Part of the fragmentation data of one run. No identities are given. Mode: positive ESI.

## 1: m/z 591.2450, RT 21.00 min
Very strong (>60%): 218.164	241.174.

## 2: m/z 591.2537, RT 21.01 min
Very strong (>60%): 591.261. Medium (5-25%): 157.093. Weak (<5%): 163.132	366.243.

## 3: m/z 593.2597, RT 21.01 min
Very strong (>60%): 593.267. Strong (25-60%): 591.265. Medium (5-25%): 591.451. Weak (<5%): 275.146	505.361	533.244.

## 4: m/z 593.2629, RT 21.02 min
Very strong (>60%): 591.257. Medium (5-25%): 203.172	532.223	532.273	575.991	591.490.

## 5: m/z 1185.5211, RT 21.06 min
Very strong (>60%): 593.273. Strong (25-60%): 594.276. Medium (5-25%): 591.289	595.287. Weak (<5%): 596.311	859.660.

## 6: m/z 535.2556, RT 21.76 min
Very strong (>60%): 335.268.

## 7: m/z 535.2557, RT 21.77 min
Very strong (>60%): 173.160	507.279.

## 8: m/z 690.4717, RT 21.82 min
Very strong (>60%): 655.456. Strong (25-60%): 656.459. Medium (5-25%): 151.147	159.112	179.150	195.235	251.123	285.218	286.217	303.228	317.204	321.249	335.216	336.240	351.231	353.227	656.653	657.458.

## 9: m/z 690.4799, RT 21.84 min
Very strong (>60%): 655.452. Strong (25-60%): 656.460. Medium (5-25%): 151.190	175.157	179.153	201.253	285.229	286.293	303.228	317.204	319.220	321.234	335.228	352.217	353.228	354.225	657.457	657.541.

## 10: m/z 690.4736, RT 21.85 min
Very strong (>60%): 655.458. Strong (25-60%): 335.219	353.237	656.446. Medium (5-25%): 69.069	95.083	109.102	161.132	188.101	193.146	220.203	303.229	304.234	317.206	321.240	336.227	657.469. Weak (<5%): 151.141.

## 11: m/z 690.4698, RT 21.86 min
Very strong (>60%): 655.452. Strong (25-60%): 335.219	656.446. Medium (5-25%): 133.104	163.118	175.143	179.139	285.218	301.223	303.231	304.241	317.208	319.232	321.236	336.220	339.229	353.233	657.461.

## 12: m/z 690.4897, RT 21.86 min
Very strong (>60%): 655.454. Strong (25-60%): 335.217	656.453. Medium (5-25%): 81.067	95.081	151.145	175.149	179.139	185.134	253.144	285.250	303.233	304.236	317.211	336.227	353.236	656.254	657.466.

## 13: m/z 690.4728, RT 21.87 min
Very strong (>60%): 655.454. Strong (25-60%): 335.220	656.460. Medium (5-25%): 95.086	135.121	151.149	179.141	201.163	303.226	304.226	317.217	319.234	321.239	336.222	353.232	353.292	657.428	657.484.

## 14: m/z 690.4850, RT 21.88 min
Very strong (>60%): 655.450. Strong (25-60%): 335.216	656.454. Medium (5-25%): 201.167	253.134	285.237	303.232	304.231	317.204	318.253	321.229	336.212	353.238	654.441	656.614	657.449	657.535	657.651.

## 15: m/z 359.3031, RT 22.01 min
Very strong (>60%): 71.085	85.100	95.085. Strong (25-60%): 67.053	81.070	83.084	97.102	109.101. Medium (5-25%): 69.069	99.118	111.116	113.136	123.117	137.129	267.265	267.323	268.271	341.307.

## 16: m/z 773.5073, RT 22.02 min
Very strong (>60%): 611.464. Strong (25-60%): 259.206	333.247	335.256	612.467. Medium (5-25%): 107.081	121.100	159.134	336.303	501.429	593.451	611.653	613.459	613.512	741.689	754.597	755.513	756.525.

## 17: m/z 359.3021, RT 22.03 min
Very strong (>60%): 71.086	85.100	95.085. Strong (25-60%): 81.069	83.086	97.101	109.100	267.269	341.302. Medium (5-25%): 67.056	69.069	96.090	99.116	111.116	113.131	123.116	137.132	285.274.

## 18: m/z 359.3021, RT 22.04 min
Very strong (>60%): 71.085	85.101	95.084. Strong (25-60%): 67.053	81.070	83.085	97.100	109.101	111.114. Medium (5-25%): 69.070	72.090	96.089	99.116	113.130	123.116	137.133	267.271	341.306.

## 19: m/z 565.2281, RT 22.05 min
Very strong (>60%): 503.248	503.309	521.247.

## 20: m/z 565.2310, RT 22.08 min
Very strong (>60%): 503.238. Strong (25-60%): 95.083	233.185	241.017	438.488	492.227	522.287.

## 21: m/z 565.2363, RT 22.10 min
Very strong (>60%): 565.244. Medium (5-25%): 503.246. Weak (<5%): 342.391	505.364	522.282	537.243.

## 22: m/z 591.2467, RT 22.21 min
Very strong (>60%): 85.064	167.105	259.198	333.234. Strong (25-60%): 67.053	457.236.

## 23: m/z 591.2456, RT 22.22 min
Very strong (>60%): 591.254. Medium (5-25%): 358.289. Weak (<5%): 161.134	175.148	259.206	260.210	486.212	532.323.

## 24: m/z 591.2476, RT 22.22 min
Very strong (>60%): 99.076	215.176	231.202	233.133	259.203	310.337	314.259	571.558.

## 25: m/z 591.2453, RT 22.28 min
Very strong (>60%): 241.196	259.203	313.266	351.268	432.169	531.236	532.237	559.219.

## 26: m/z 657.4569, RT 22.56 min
Very strong (>60%): 301.213	303.228	319.224	639.464. Strong (25-60%): 621.451. Medium (5-25%): 135.118	201.165	255.209	283.205	285.225	302.221	304.233	320.233	321.246	337.228	622.440	622.512	640.454.

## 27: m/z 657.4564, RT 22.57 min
Very strong (>60%): 303.230	319.222. Strong (25-60%): 301.215	621.450	639.457	640.458. Medium (5-25%): 109.100	161.135	175.107	273.216	283.201	285.221	302.216	304.234	320.237	321.238	622.468	640.573.

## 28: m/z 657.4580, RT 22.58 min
Very strong (>60%): 301.216	303.230	319.225	639.457. Strong (25-60%): 283.201	302.217	304.236	321.248	621.448	640.465. Medium (5-25%): 135.117	177.120	201.165	255.207	273.219	285.219	320.240	622.464.

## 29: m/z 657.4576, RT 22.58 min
Very strong (>60%): 303.229	319.224	639.461. Strong (25-60%): 285.217	301.215. Medium (5-25%): 123.115	163.151	255.211	273.225	283.208	302.213	304.229	320.231	321.240	337.230	621.444	622.478	640.454.

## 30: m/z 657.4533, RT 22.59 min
Very strong (>60%): 301.213	303.233	319.225. Strong (25-60%): 283.205	285.218	304.231	320.229	621.450	639.463	640.461. Medium (5-25%): 109.097	135.115	201.164	273.223	286.219	302.220	321.241	622.464.

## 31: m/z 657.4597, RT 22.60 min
Very strong (>60%): 301.215	303.232	319.225	639.461. Strong (25-60%): 285.222	321.240	621.457	640.489. Medium (5-25%): 109.100	121.101	123.118	255.215	273.214	283.204	304.236	320.223	335.261	622.460.

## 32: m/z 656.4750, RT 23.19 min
Very strong (>60%): 303.230. Strong (25-60%): 321.237. Medium (5-25%): 85.063	161.179	179.143	201.165	209.154	267.202	285.217	286.220	304.240	315.187	321.281	335.225	621.448. Weak (<5%): 109.103	167.127	273.214.

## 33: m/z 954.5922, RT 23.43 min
Very strong (>60%): 335.253	613.480	614.480. Strong (25-60%): 336.258. Medium (5-25%): 151.132	163.062	260.244	261.222	261.271	325.105	333.237	488.408	531.399	595.479	596.485	615.486	767.294	775.515.

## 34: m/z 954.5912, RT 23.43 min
Very strong (>60%): 335.255	613.480. Strong (25-60%): 614.481. Medium (5-25%): 163.063	243.210	261.218	325.112	333.240	336.259	337.267	423.313	595.455	595.536	596.459	600.957	615.483	615.564	954.599.

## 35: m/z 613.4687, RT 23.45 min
Very strong (>60%): 261.219	335.251	595.461. Strong (25-60%): 81.070	123.115	137.130	173.131	175.144	179.145	259.209	317.230	333.241	336.261	337.264	338.277	503.400	595.520	596.464.

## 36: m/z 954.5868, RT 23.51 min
Very strong (>60%): 335.257	613.477. Strong (25-60%): 614.484. Medium (5-25%): 163.063	259.200	261.225	333.247	336.270	337.269	595.480	596.468	615.485. Weak (<5%): 109.099	260.270	337.333	338.270	595.638	895.201.

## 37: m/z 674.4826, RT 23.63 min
Very strong (>60%): 319.224	639.454. Strong (25-60%): 301.214	640.460. Medium (5-25%): 95.082	109.103	135.122	209.155	213.167	227.143	255.209	275.233	303.230	304.229	320.241	321.233	337.242	641.462.

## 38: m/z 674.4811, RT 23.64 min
Very strong (>60%): 639.459. Strong (25-60%): 319.224	640.470. Medium (5-25%): 161.132	179.143	283.205	285.220	301.216	303.233	304.243	320.230	321.241	641.472. Weak (<5%): 95.086	165.098	255.253	621.440	639.727.

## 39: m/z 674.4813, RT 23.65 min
Very strong (>60%): 639.458. Strong (25-60%): 319.224	640.469. Medium (5-25%): 179.146	219.169	255.200	267.207	273.215	285.217	301.216	303.233	304.236	320.232	321.240	337.236	641.480. Weak (<5%): 109.100	639.712.

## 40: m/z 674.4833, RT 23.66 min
Very strong (>60%): 319.226	639.458. Strong (25-60%): 303.231	640.467. Medium (5-25%): 109.099	179.140	255.212	267.209	301.215	304.223	320.230	321.237	321.288	337.233	641.447. Weak (<5%): 185.127	273.242	303.300.

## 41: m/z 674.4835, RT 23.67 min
Very strong (>60%): 639.461. Strong (25-60%): 319.223	640.465. Medium (5-25%): 285.217	301.216	303.233	304.230	320.238	321.239	641.463. Weak (<5%): 109.100	217.155	259.167	273.218	275.233	283.205	337.237	640.631.

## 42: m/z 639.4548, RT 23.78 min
Very strong (>60%): 303.230. Strong (25-60%): 285.220	319.221	321.243. Medium (5-25%): 109.098	161.131	179.145	201.167	255.211	267.212	273.220	286.218	301.216	304.235	305.229	320.230	322.251	639.448.

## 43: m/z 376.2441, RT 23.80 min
Very strong (>60%): 293.184	302.181. Strong (25-60%): 149.140	210.134	292.212	294.180	303.194.

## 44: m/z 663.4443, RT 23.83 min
Very strong (>60%): 663.454. Strong (25-60%): 327.226	661.446. Medium (5-25%): 328.228	341.207	342.209	359.218	359.275. Weak (<5%): 328.284	337.279	343.223	350.298	360.214.

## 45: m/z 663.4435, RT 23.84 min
Very strong (>60%): 327.229	661.445. Strong (25-60%): 341.206	359.216. Medium (5-25%): 213.163	286.239	328.230	342.212	359.300	360.209	484.063	499.285	517.462	660.897.

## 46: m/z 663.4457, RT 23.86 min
Very strong (>60%): 663.455. Medium (5-25%): 327.226	328.234	341.207	359.228	661.441. Weak (<5%): 287.222	306.270	327.298	342.218	343.216	359.298	401.258.

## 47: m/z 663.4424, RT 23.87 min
Very strong (>60%): 663.452. Medium (5-25%): 327.226	328.233	359.215	661.438. Weak (<5%): 341.198	342.221	343.218	343.247	531.415	646.227.

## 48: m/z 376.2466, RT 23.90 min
Very strong (>60%): 293.191	302.184. Strong (25-60%): 292.211	359.239.

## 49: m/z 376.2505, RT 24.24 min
Very strong (>60%): 292.200	302.180. Strong (25-60%): 293.187	303.193.

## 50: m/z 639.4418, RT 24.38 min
Very strong (>60%): 303.230. Strong (25-60%): 179.142	267.207	285.220	301.213	304.233. Medium (5-25%): 85.062	107.084	109.101	119.083	121.101	161.132	189.160	205.155	273.212	286.220	305.249	319.230.

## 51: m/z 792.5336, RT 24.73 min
Very strong (>60%): 335.261. Strong (25-60%): 613.480. Medium (5-25%): 144.099	173.131	198.090	261.221	263.237	333.232	333.315	336.266	337.276	595.458	596.453	596.504	598.643	613.588	614.476	615.500.

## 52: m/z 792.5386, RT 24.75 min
Very strong (>60%): 335.255. Strong (25-60%): 613.470. Medium (5-25%): 109.106	121.108	137.121	259.200	261.216	333.236	336.265	337.270	338.283	595.468	596.505	614.476. Weak (<5%): 135.114	261.311	401.308	531.437.

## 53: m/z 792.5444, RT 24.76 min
Very strong (>60%): 335.256. Strong (25-60%): 613.482. Medium (5-25%): 121.101	123.115	159.121	259.196	261.219	333.234	336.262	337.267	595.462	596.467	614.480. Weak (<5%): 149.123	203.217	334.234	338.281	615.496.

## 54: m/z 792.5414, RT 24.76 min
Very strong (>60%): 335.256. Strong (25-60%): 613.470. Medium (5-25%): 243.202	259.203	260.229	261.221	262.224	333.235	333.296	334.239	336.257	337.259	397.359	595.465	614.479	615.468	749.533. Weak (<5%): 99.079.

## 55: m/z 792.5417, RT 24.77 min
Very strong (>60%): 335.259. Strong (25-60%): 613.478. Medium (5-25%): 161.131	259.208	261.225	333.231	333.271	336.262	337.270	338.274	595.454	596.478	614.479. Weak (<5%): 101.069	109.099	146.853	334.256	521.412.

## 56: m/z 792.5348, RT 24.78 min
Very strong (>60%): 335.258. Strong (25-60%): 613.469. Medium (5-25%): 135.115	259.206	261.218	333.246	336.266	337.264	338.266	595.470	596.464	614.484	614.635. Weak (<5%): 81.068	223.140	415.304	543.373	596.535.

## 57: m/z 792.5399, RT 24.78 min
Very strong (>60%): 335.255. Strong (25-60%): 336.257	613.475. Medium (5-25%): 109.095	243.206	259.194	261.219	333.244	337.280	595.458	595.544	596.468	596.575	614.482. Weak (<5%): 163.173	213.134	353.280	615.481.

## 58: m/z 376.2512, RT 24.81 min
Very strong (>60%): 376.254. Medium (5-25%): 209.123	275.157	292.199	292.230	293.195	302.181.

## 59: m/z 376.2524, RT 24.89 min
Very strong (>60%): 376.256. Medium (5-25%): 209.122	292.199	293.186	302.187.

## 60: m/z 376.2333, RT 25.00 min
Very strong (>60%): 209.130	293.179	302.183	303.192. Strong (25-60%): 125.112	275.198	292.200.

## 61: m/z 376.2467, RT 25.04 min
Very strong (>60%): 293.187	302.183. Strong (25-60%): 83.056	84.078	209.133	292.194.

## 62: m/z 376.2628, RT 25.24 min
Very strong (>60%): 376.260. Medium (5-25%): 191.131	292.197	293.185	302.181. Weak (<5%): 209.126.

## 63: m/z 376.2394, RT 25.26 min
Very strong (>60%): 292.199	293.183	302.186. Strong (25-60%): 71.051	192.091	218.140	275.176	292.260	303.197.

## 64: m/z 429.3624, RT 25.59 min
Very strong (>60%): 165.089. Medium (5-25%): 71.089	83.085	95.088	139.096	149.095	163.107	166.089	175.115	177.094	179.104	187.123	191.102	205.150	219.136	233.148	317.234	373.290.

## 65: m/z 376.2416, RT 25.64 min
Very strong (>60%): 209.127	292.199	293.178	302.181. Strong (25-60%): 303.182.

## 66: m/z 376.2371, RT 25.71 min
Very strong (>60%): 292.203	302.194. Strong (25-60%): 209.128	218.160	293.178	303.211.

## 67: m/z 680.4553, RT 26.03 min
Very strong (>60%): 663.447. Strong (25-60%): 607.388	664.443. Medium (5-25%): 495.284	608.389	663.559	664.552	665.448	665.533. Weak (<5%): 551.336	680.460.

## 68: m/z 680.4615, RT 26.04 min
Very strong (>60%): 663.450. Strong (25-60%): 607.382	664.449. Medium (5-25%): 397.339	551.325	552.325	607.520	608.399	609.394	643.102	663.664	665.466.

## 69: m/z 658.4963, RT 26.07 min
Very strong (>60%): 179.141. Strong (25-60%): 85.064. Medium (5-25%): 105.070	180.147	303.235	304.228	321.239	322.237. Weak (<5%): 161.131	320.237	343.222.

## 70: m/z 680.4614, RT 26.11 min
Very strong (>60%): 663.446. Strong (25-60%): 607.389	664.457. Medium (5-25%): 551.328	552.335	608.382	665.456. Weak (<5%): 495.281	609.353	609.404	663.705	671.743.

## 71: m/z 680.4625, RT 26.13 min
Very strong (>60%): 663.448. Strong (25-60%): 607.389	664.455. Medium (5-25%): 551.328	608.386	665.443. Weak (<5%): 223.258	495.236	552.324	609.397	665.523.

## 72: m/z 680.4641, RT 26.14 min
Very strong (>60%): 663.448. Strong (25-60%): 607.382	664.449. Medium (5-25%): 551.328	552.321	607.487	608.390	608.489	663.641	665.453. Weak (<5%): 60.043.

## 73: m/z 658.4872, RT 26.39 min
Very strong (>60%): 179.142. Strong (25-60%): 85.065	303.231. Medium (5-25%): 161.139	177.163	180.148	285.209	304.225	304.266	319.237	321.240	322.238	322.279	341.214	343.220	623.466. Weak (<5%): 121.105.

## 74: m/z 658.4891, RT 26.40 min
Very strong (>60%): 179.142. Strong (25-60%): 85.064	303.228	321.239. Medium (5-25%): 81.074	86.067	105.067	125.094	161.131	180.146	227.152	285.222	286.258	322.248	343.226	343.266. Weak (<5%): 320.274	623.480.

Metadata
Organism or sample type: Eremophila linsmithii
Acquired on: micrOTOF-Q II
Study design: Leaf extracts of 291 species and subspecies of the plant tribe Myoporeae, mainly Eremophila, were profiled by untargeted LC-MS/MS to build a molecular network of chemical diversity. Samples are grouped by phylogenetic clade, leaf traits, pollination, distribution and traditional use. Pooled QC samples are included.
This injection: material: leaf extract; setting: eremean; phylogenetic clade: h11
Dataset: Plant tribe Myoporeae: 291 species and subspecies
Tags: Eremophila, Scrophulariaceae, Myoporeae, diterpenoid, serrulatane, viscidane
